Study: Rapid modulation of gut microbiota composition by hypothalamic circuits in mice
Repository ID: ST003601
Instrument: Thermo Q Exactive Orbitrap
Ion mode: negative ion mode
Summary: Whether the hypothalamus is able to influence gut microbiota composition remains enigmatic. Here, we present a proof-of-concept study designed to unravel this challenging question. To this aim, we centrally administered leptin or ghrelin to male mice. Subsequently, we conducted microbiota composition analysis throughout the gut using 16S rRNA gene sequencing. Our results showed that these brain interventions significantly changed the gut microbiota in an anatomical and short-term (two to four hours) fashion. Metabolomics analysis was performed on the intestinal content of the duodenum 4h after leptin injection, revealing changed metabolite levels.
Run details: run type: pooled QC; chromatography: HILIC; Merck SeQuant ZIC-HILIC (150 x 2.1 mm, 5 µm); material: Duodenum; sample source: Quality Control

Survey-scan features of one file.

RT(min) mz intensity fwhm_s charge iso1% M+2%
14.27 129.9770 5.3e5 58 - - -
14.27 119.9483 1.9e5 55 - - -
14.27 112.9386 1.3e5 16 - - -
14.27 217.9923 1.2e5 55 - - -
14.27 236.9535 8.6e4 42 - - -
14.27 565.0483 6.6e4 19 - - -
14.27 207.9192 5.5e4 51 - - -
14.27 224.0417 4.7e4 42 - - -
14.27 121.0056 4.5e4 58 - - -
14.27 147.9642 4.5e4 29 - - -
14.27 368.1940 3.3e4 22 - - -
14.32 140.9873 5.2e5 164 - - -
14.32 182.9978 1.4e5 67 - - -
14.32 210.9322 9.1e4 51 - - -
14.32 91.9908 7.0e4 32 - - -
14.32 116.9085 4.5e4 45 - - -
14.32 170.8719 4.3e4 26 - - -
14.32 188.9339 3.6e4 51 - - -
14.32 197.8907 3.5e4 42 - - -
14.32 226.9966 3.1e4 45 - - -
14.32 170.9453 2.6e4 35 - - -
14.38 180.9739 2.3e5 58 - - -
14.38 157.9773 1.6e5 55 - - -
14.38 172.9587 1.6e5 58 - - -
14.38 197.9638 1.3e5 58 - - -
14.38 240.9110 7.4e4 29 - - -
14.38 114.9911 5.5e4 96 - - -
14.38 118.9053 5.4e4 51 - - -
14.38 191.8561 5.1e4 26 - - -
14.38 211.9141 5.0e4 26 - - -
14.38 115.0161 4.0e4 61 - - -
14.38 90.9115 3.4e4 23 - - -
14.38 300.9009 3.2e4 45 - - -
14.38 514.2841 3.2e4 19 - - -
14.38 194.9895 3.1e4 58 - - -
14.38 236.0052 3.1e4 42 - - -
14.38 327.2332 2.9e4 23 - - -
14.38 152.9971 2.8e4 58 - - -
14.43 187.8617 3.7e5 48 - - -
14.43 162.8402 3.2e5 42 - - -
14.43 160.8431 3.1e5 35 - - -
14.43 189.8588 2.6e5 32 - - -
14.43 214.8804 1.3e5 29 - - -
14.43 164.8371 9.8e4 32 - - -
14.43 140.0366 5.6e4 154 - - -
14.43 216.8774 5.4e4 48 - - -
14.43 107.9951 5.3e4 55 - - -
14.43 159.8797 3.9e4 26 - - -
14.43 208.9742 3.9e4 35 - - -
14.48 157.0128 1.1e5 10 - - -
14.48 183.0558 2.2e4 29 - - -
14.54 91.0278 4.2e5 23 - - -
14.54 140.0131 5.5e4 103 - - -
14.54 144.0677 3.8e4 45 - - -
14.54 194.0831 2.8e4 23 - - -
14.54 185.0131 2.6e4 16 - - -
14.59 245.0544 3.3e5 32 - - -
14.59 134.0484 2.6e5 524 - - -
14.59 133.0202 8.7e4 35 - - -
14.59 72.9933 7.7e4 122 - - -
14.59 286.0228 3.0e4 19 - - -
14.65 411.1303 4.1e5 19 - - -
14.65 91.0266 2.4e5 26 - - -
14.65 218.0360 1.6e5 26 - - -
14.65 317.0101 1.6e5 19 - - -
14.65 594.1959 9.5e4 13 - - -
14.70 273.0200 1.9e5 29 - - -
14.70 135.0197 1.2e5 48 - - -
14.70 122.9866 9.8e4 19 - - -
14.70 280.0354 8.3e4 23 - - -
14.70 274.0693 8.0e4 16 - - -
14.70 133.0103 7.8e4 35 - - -
14.70 312.9287 5.1e4 19 - - -
14.70 220.0328 4.7e4 19 - - -
14.70 401.1019 3.4e4 16 - - -
14.75 134.0188 5.1e5 48 - - -
14.75 296.0516 2.9e5 29 - - -
14.75 148.0450 1.9e5 29 - - -
14.75 296.9814 1.8e5 48 - - -
14.75 310.9317 8.1e4 48 - - -
14.75 306.0413 5.7e4 16 - - -
14.75 154.9998 5.5e4 29 - - -
14.75 400.2795 4.4e4 52 - - -
14.75 312.0253 3.8e4 16 - - -
14.75 155.8753 3.4e4 29 - - -
14.75 220.9628 3.4e4 29 - - -
14.75 247.9887 3.3e4 29 - - -
14.75 157.0377 3.3e4 77 - - -
14.75 547.1048 3.2e4 16 - - -
14.81 267.1460 2.2e5 13 - - -
14.81 364.0387 9.8e4 22 - - -
14.86 313.0414 5.7e4 26 - - -
14.86 82.9466 5.0e4 42 - - -
14.97 68.9958 3.6e5 19 - - -
14.97 372.2254 7.7e4 13 - - -
14.97 329.2194 5.4e4 45 - - -
14.97 146.9245 2.9e4 26 - - -
14.97 163.0411 2.9e4 26 - - -
15.02 90.9809 3.7e5 39 - - -
15.02 103.0048 6.7e4 154 - - -
15.02 125.0368 3.5e4 45 - - -
15.08 216.9099 5.2e5 13 - - -
15.08 164.9485 4.5e5 22 - - -
15.08 174.9383 3.2e5 10 - - -
15.08 280.0260 2.6e5 19 - - -
15.08 98.9569 2.4e5 16 - - -
15.08 187.9425 1.7e5 35 - - -
15.08 124.9852 1.1e5 19 - - -
15.08 182.9809 1.0e5 45 - - -
15.08 154.9198 9.9e4 26 - - -
15.08 159.9662 9.2e4 22 - - -
15.08 88.9886 8.8e4 45 - - -
15.08 267.9524 8.1e4 16 - - -
15.08 348.0138 8.0e4 29 - - -
15.08 191.0205 6.6e4 32 - - -
15.08 133.0105 6.2e4 16 - - -
15.08 192.9485 4.2e4 13 - - -
15.08 284.8965 3.9e4 13 - - -
15.13 232.9320 1.5e5 32 - - -
15.13 229.0049 1.0e5 67 - - -
15.13 196.8855 7.9e4 16 - - -
15.13 216.9193 4.6e4 26 - - -
15.13 175.9820 4.1e4 22 - - -
15.13 188.9824 3.4e4 42 - - -
15.13 453.2857 3.1e4 61 - - -
15.18 134.8664 3.0e5 90 - - -
15.18 181.9386 2.3e5 32 - - -
15.18 248.9218 2.3e5 35 - - -
15.18 246.9877 8.1e4 64 - - -
15.18 249.9422 5.9e4 58 - - -
15.18 264.8721 5.2e4 32 - - -
15.18 254.9167 4.0e4 38 - - -
15.18 235.9264 3.6e4 61 - - -
15.23 175.0257 1.6e5 45 - - -
15.23 286.1882 7.8e4 16 - - -
15.23 126.9063 4.4e4 90 - - -
15.23 153.0316 3.2e4 193 - - -
15.29 130.9312 1.2e5 167 - - -
15.29 90.9858 8.7e4 29 - - -
15.29 138.0321 3.6e4 58 - - -
15.29 171.0672 3.3e4 135 - - -
15.34 155.0473 1.1e5 74 - - -
15.39 317.1254 5.9e4 13 - - -
15.39 110.9865 3.8e4 29 - - -
15.39 403.3071 3.3e4 26 - - -
15.39 226.9967 3.1e4 32 - - -
15.45 254.0154 7.5e4 35 - - -
15.45 170.8718 5.9e4 48 - - -
15.45 69.0094 5.1e4 67 - - -
15.45 232.9443 3.2e4 26 - - -
15.50 91.0275 4.2e5 45 - - -
15.50 84.9437 4.7e4 164 - - -
15.50 185.0939 2.6e4 38 - - -
15.55 258.1819 2.2e5 16 - - -
15.55 177.0414 3.0e4 74 - - -
15.61 68.9958 4.2e5 51 - - -
15.61 289.0674 4.8e4 189 - - -
15.61 166.8341 4.3e4 45 - - -
15.61 114.0208 3.3e4 38 - - -
15.61 155.8752 2.9e4 39 - - -
15.66 197.8904 5.3e4 32 - - -
15.66 146.9245 4.9e4 45 - - -
15.66 172.8687 3.6e4 45 - - -
15.66 127.9405 3.2e4 26 - - -
15.71 182.9804 1.1e5 67 - - -
15.71 115.0161 4.8e4 135 - - -
15.71 275.9058 4.6e4 29 - - -
15.71 181.9481 4.2e4 70 - - -
15.71 170.9453 3.2e4 42 - - -
15.71 210.9506 2.4e4 19 - - -
15.77 119.9482 2.5e5 54 - - -
15.77 208.9350 1.6e5 54 - - -
15.77 159.8797 1.2e5 32 - - -
15.77 130.9585 1.1e5 64 - - -
15.77 174.0029 1.0e5 48 - - -
15.77 248.9604 8.3e4 58 - - -
15.77 161.8768 7.3e4 51 - - -
15.77 118.9053 5.0e4 93 - - -
15.77 208.9741 4.9e4 45 - - -
15.77 194.0830 3.6e4 157 - - -
15.77 132.9555 3.5e4 35 - - -
15.77 145.9509 2.9e4 38 - - -
15.77 203.0059 2.9e4 22 - - -
15.82 191.8560 1.1e5 54 - - -
15.82 130.9848 7.6e4 45 - - -
15.82 303.0833 7.1e4 244 - - -
15.82 375.2753 5.5e4 161 - - -
15.82 148.9507 5.0e4 35 - - -
15.82 192.0345 4.4e4 93 - - -
15.82 400.2781 3.6e4 48 - - -
15.82 176.8441 3.5e4 42 - - -
15.82 208.9615 3.3e4 42 - - -
15.82 236.0051 3.3e4 48 - - -
15.82 138.0320 2.9e4 19 - - -
15.82 61.9751 2.0e4 29 - - -
15.88 214.8805 4.3e5 61 - - -
15.88 164.8371 3.0e5 32 - - -
15.88 83.0256 1.8e5 109 - - -
15.88 216.8773 1.6e5 54 - - -
15.88 312.0948 1.5e5 283 - - -
